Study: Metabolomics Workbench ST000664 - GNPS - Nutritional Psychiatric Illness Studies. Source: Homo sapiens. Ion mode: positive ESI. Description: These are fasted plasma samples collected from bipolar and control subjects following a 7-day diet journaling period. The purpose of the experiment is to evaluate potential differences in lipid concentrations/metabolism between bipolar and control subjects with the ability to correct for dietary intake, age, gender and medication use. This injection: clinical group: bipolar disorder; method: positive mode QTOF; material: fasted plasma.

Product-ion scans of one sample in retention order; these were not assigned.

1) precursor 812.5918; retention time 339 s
754.5378 999
184.0735 174
627.5255 56
627.5464 40
753.4529 32
712.5463 27
711.5436 21

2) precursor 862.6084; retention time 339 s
804.5538 999
862.6057 178
184.0729 121
777.5169 37
602.5286 34
802.5186 34

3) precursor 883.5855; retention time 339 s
689.5601 999
883.5917 217
184.0734 196

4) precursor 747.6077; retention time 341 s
747.6016 999
689.5592 951
184.0727 596
729.5757 23
491.3598 20

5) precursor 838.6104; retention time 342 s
780.5530 999
578.5241 353
838.6075 271
184.0731 128
753.5287 66
577.5156 53

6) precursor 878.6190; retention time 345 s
601.5166 999
860.6036 449
536.5043 383
878.6199 289
518.4901 222
184.0735 105
861.5552 81
554.5144 72
264.2735 72
860.6541 57
861.5323 54
577.5158 46
512.2781 44
698.5443 42

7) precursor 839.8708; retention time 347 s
781.5595 999
579.5342 166
184.0731 129
806.5175 41
780.5372 27
780.5594 24

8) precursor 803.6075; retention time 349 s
219.1751 999
220.1786 795
786.5325 312
221.1814 192
744.4661 140
620.4742 131
184.0734 30
730.4686 30

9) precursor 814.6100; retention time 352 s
756.5551 999
814.6078 183
184.0734 134

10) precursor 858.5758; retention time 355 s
800.5863 999
184.0735 314
756.5440 145
761.5548 73
800.6648 50
761.5347 49
544.3250 21

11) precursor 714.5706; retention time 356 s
703.5745 999
573.4865 465
666.4834 374
184.0738 314
542.4911 233
704.5782 27

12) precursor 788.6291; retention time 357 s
788.6277 999
184.0738 227
730.5379 196
603.5361 94
647.5079 31
770.6172 11
780.5545 8
728.5661 5

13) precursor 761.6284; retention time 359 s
703.5759 999
184.0737 301
761.6265 130

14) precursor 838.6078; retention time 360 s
780.5548 999
838.6088 148
184.0739 121

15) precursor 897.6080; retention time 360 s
703.5760 999
184.0733 186
897.6049 184

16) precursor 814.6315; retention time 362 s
756.5544 999
184.0736 134
629.5415 27

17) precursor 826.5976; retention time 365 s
768.5536 999
826.5958 804
184.0723 173
627.5344 36
808.5905 21

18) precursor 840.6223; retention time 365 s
782.5695 999
840.6227 180
184.0732 114

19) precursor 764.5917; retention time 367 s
706.5399 999
623.5048 844
184.0731 199
337.2745 57

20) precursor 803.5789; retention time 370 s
745.5566 999
184.0735 218
744.4683 164
620.4703 155
783.5781 102
782.5652 82
744.5533 76
756.5630 41
743.4717 39
619.4728 30
782.5891 27
185.0761 26
778.5413 24
757.5647 24

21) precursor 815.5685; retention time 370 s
757.5588 999
184.0739 160
630.5523 148
756.5541 76
674.5257 22
185.0770 21

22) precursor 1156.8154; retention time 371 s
1156.8325 999
804.5460 242
725.5539 188
727.5683 139
751.5786 131
805.5577 106
782.5856 98
1096.5464 92
745.4769 75
778.5291 73
754.5308 68
752.5807 66
732.5446 59
779.5366 59

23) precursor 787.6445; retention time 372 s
729.5888 999
184.0730 369
727.5667 82
185.0759 39
186.0762 20

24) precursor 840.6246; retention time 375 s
782.5706 999
840.6235 161
184.0740 116

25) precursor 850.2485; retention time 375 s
850.2498 999
355.0720 398
371.1034 262
445.1224 149
815.2176 132
429.0909 128
341.0228 100
281.0527 90
184.0736 68
577.1254 45
297.0838 42
519.1368 41
806.5624 36
782.5652 31

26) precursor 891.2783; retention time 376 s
833.5900 999
891.2779 872
832.5812 447
184.0750 148
831.5330 111
59.0629 77
631.5598 36

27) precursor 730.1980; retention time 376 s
184.0735 999
185.0768 102
712.5906 28
124.9995 23

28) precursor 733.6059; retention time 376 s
184.0733 999
185.0763 443
731.2039 118
125.0002 69
86.0977 29
497.3427 23

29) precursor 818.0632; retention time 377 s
759.5705 999
806.5669 346
184.0726 313
807.5696 300
760.5792 161
809.5940 141
808.5894 124
645.4816 90
804.5573 87
810.5899 85
770.5047 71
758.5706 55
185.0784 54
811.5997 39

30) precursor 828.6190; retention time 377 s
770.5702 999
769.4792 857
645.4858 758
184.0735 177
807.5746 89
806.5717 87
623.5045 82
825.8898 31
146.9823 27

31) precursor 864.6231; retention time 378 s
806.5703 999
864.6240 143
184.0735 103

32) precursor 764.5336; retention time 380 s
623.5028 999
764.5276 570
579.5347 496
184.0730 28

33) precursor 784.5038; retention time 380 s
184.0729 999
185.0762 482
186.0777 207
782.0559 91
124.9997 45
86.0973 21

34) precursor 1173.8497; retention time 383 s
782.5695 999
758.5720 960
783.5748 435
780.5478 427
759.5717 368
1173.8448 361
806.5649 335
808.5826 250
830.5677 216
184.0726 202
781.5504 134
807.5673 105
760.5845 80
796.5968 79

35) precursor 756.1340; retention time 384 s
184.0734 999
754.5167 44
733.5653 31
732.5342 23

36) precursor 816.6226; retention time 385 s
758.5693 999
816.6230 145
184.0737 144

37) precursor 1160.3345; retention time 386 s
780.5522 999
758.5704 888
1160.3359 553
804.5518 479
782.5674 420
781.5638 187
184.0736 108
721.4734 66
770.5707 56
759.5587 45
621.4854 40
783.5520 37
597.4854 34
745.4777 33

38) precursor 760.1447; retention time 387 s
184.0730 999
185.0763 315
186.0774 60
125.0000 59
757.1396 30
86.0976 29
758.1394 23

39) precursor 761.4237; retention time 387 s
184.0735 999
185.0763 436
186.0777 308
759.1379 49
187.0808 37
125.0000 27
758.5685 24

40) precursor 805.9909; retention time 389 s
184.0730 999
785.5858 862
784.5847 719
786.5902 267
747.5732 198
747.4940 138
623.5010 127
758.5698 92
759.5672 80
185.0751 53
746.4818 47
622.4894 46
760.5728 44
601.5167 40

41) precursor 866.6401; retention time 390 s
808.5865 999
866.6355 170
184.0736 107

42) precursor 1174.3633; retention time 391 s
784.5853 999
758.5681 658
806.5682 519
782.5697 474
780.5515 363
808.5864 362
746.5713 356
1174.3488 350
759.5714 250
184.0729 183
747.5695 135
809.5950 123
781.5610 120
807.5698 104

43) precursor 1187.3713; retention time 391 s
808.5832 999
784.5855 910
806.5667 475
758.5678 472
1187.3580 411
785.5901 376
782.5715 339
809.5880 237
807.5696 197
759.5764 197
184.0732 187
746.5684 182
781.5562 125
830.5699 125

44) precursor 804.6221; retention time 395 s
746.5693 999
784.5856 346
184.0727 288
621.4839 85
745.4811 85
782.5664 63
783.5812 52
785.5892 41
605.5477 24

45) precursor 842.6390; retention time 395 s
784.5842 999
842.6381 134
184.0737 121

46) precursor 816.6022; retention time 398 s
758.5696 999
816.5938 683
184.0748 215
631.5642 34

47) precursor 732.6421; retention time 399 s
184.0735 999
185.0765 362
714.6002 93
730.2584 55
125.0000 47
86.0976 23

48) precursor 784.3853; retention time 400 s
184.0730 999
782.0689 271
125.0002 103
496.3398 78
184.9629 71
185.0691 67
184.8501 56
86.0976 48
185.1688 46
601.5172 40
528.3425 37
766.5709 34
184.8666 28
478.3268 24

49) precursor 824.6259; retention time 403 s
766.5759 999
184.0740 187

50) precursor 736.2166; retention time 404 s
184.0736 999
185.0766 264
186.0779 88
124.9997 32

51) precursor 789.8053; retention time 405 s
731.6052 999
184.0730 824
784.5844 296
772.5859 190
730.4849 149
186.0762 75
785.5963 73
773.5994 67
768.5868 66
185.0759 63
734.5706 56
771.6368 50
437.3125 49
606.4896 41

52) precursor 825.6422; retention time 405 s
767.5765 999
184.0728 343
766.5736 61
185.0768 47
810.6007 31
822.5930 26
823.6131 22

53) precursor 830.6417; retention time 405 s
772.5845 999
830.6427 171
184.0728 143
771.4949 37
647.4998 28

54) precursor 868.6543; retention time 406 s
810.6019 999
868.6516 185
184.0734 107

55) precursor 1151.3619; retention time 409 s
782.5667 999
760.5829 863
1151.3667 258
761.5897 139
783.5721 102
723.4993 72
184.0727 72
599.5031 27
745.5849 25

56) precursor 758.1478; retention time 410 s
184.0733 999
185.0766 37
124.9989 22

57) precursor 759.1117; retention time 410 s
184.0730 999
185.0759 107
124.9990 28
756.5601 21

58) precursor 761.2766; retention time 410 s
184.0729 999
185.0755 243
759.1470 111
125.0000 97
184.9628 49
86.0976 43
496.3394 29
497.3422 26

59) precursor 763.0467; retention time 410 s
184.0729 999
185.0759 352
186.0771 149
124.9992 46
760.1518 25
86.0975 20

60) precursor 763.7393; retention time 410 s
184.0731 999
185.0762 541
186.0777 416
761.1376 68
187.0805 63
124.9995 32

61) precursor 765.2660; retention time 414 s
580.5406 999
184.0741 507
186.0771 312
185.0773 251
579.5383 212
760.5854 137
187.0813 92
761.5809 70
624.5344 64
762.5914 43
748.5881 35
125.0007 31
580.5846 25
750.5408 21

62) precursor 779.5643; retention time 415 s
779.5607 999
504.3439 102
760.5856 95
478.3303 79
651.4409 45
577.5205 39
184.0730 33
720.5285 31
739.4552 21
607.5644 21
761.5916 17
596.5388 15
638.5654 11
389.3016 10

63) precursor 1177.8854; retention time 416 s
760.5854 999
761.5890 481
786.5996 376
834.5998 351
1177.8785 327
810.5986 251
808.5843 231
835.6027 177
782.5644 171
184.0731 151
783.5689 138
787.6055 128
809.5855 122
784.5797 117

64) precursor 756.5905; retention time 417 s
756.5834 999
184.0731 216
615.5305 189
734.5703 23
735.5677 12
502.3273 9
697.4901 7
613.5779 6
738.5985 6
551.5018 5

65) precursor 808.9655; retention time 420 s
184.0727 999
749.5063 864
787.6011 731
625.5160 707
788.6052 646
786.6010 317
789.6080 308
603.5347 190
185.0761 94
146.9817 78
626.5171 43
750.5176 42
186.0787 36

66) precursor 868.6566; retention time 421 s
810.6014 999
868.6545 169
184.0729 108

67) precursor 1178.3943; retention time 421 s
786.5989 999
810.5983 741
760.5841 685
787.6027 239
1178.3788 179
808.5872 164
809.5854 155
184.0726 136
761.5873 133
784.5839 98
782.5692 77
783.5672 73
811.5997 69
788.6018 52

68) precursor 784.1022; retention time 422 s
184.0731 999
760.5868 99
762.5870 91
782.5681 49
763.6024 46
185.0742 40
761.5859 36
125.0001 28
764.5988 26
761.6100 20

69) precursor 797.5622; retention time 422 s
786.5999 999
184.0732 640
749.5085 129
787.6029 121
625.5156 97
185.0768 84
788.6013 78
789.6099 65
790.6127 38
797.5533 28
603.5349 27

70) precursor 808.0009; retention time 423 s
787.6052 999
786.6018 935
184.0737 538
788.6091 342
749.5104 102
625.5204 89
761.5895 49
185.0770 48
760.5854 36
603.5332 23

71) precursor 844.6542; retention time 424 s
786.6003 999
844.6526 149
184.0735 117

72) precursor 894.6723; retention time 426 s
836.6163 999
894.6701 195
184.0730 100

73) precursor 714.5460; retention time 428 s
714.5377 999
337.2736 420
378.2751 192
573.5229 124
441.3222 31
551.4996 26
369.3510 21
293.2884 18
460.2786 16
565.5238 15
280.3021 14
325.2700 13
696.5485 12
306.2790 9

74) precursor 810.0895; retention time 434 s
184.0739 999
787.6064 49
750.5137 48
788.6053 46
786.6043 45
808.5813 42
626.5223 36

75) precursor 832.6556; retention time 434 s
774.6023 999
184.0735 131
773.5106 55
649.5187 43
812.6208 35

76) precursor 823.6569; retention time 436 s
812.6132 999
184.0729 758
775.5212 134
813.6182 107
651.5350 104
185.0763 79
814.6194 43
821.0016 25
629.5457 21

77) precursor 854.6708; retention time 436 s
796.6195 999
854.6626 185
184.0731 111

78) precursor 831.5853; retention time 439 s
773.6229 999
831.5919 538
184.0726 193
772.6168 88
506.3563 46
528.3397 40
772.5719 36
185.0751 34
786.6058 31
689.4603 24

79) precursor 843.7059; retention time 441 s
785.6494 999
184.0733 210
843.6956 160
785.5770 75

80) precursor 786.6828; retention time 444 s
184.0736 999
185.0766 331
768.6444 121
784.1198 105
125.0003 62
86.0979 26

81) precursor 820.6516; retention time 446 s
762.5995 999
184.0733 229
811.6705 28
812.6176 21

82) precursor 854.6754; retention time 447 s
796.6211 999
854.6727 184
184.0732 126

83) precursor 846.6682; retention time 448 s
788.6160 999
846.6667 155
184.0739 109

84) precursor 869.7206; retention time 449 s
811.6693 999
184.0734 177
869.7223 148
811.5985 41

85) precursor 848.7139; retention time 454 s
790.6226 999
184.0740 224
789.6181 130
185.0767 23

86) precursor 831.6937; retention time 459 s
831.6954 999
773.6510 600
184.0733 310

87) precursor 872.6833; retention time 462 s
814.6313 999
872.6780 243
184.0736 105

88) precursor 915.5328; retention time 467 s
721.5052 999
253.0887 342
195.0356 107
915.5430 93
857.4885 59
59.0625 45
857.6463 26
833.6543 21

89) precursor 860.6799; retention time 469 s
802.6341 999
860.6807 234
184.0735 107

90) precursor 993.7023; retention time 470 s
799.6670 999
993.6876 358
184.0737 120
933.6341 113

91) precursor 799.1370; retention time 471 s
184.0733 999
787.6678 162
788.6697 96
750.5667 56
411.0429 53
788.6182 42
781.6622 39
799.1469 32
797.1302 31
797.0872 25
605.0790 21
751.5845 21
760.5792 20
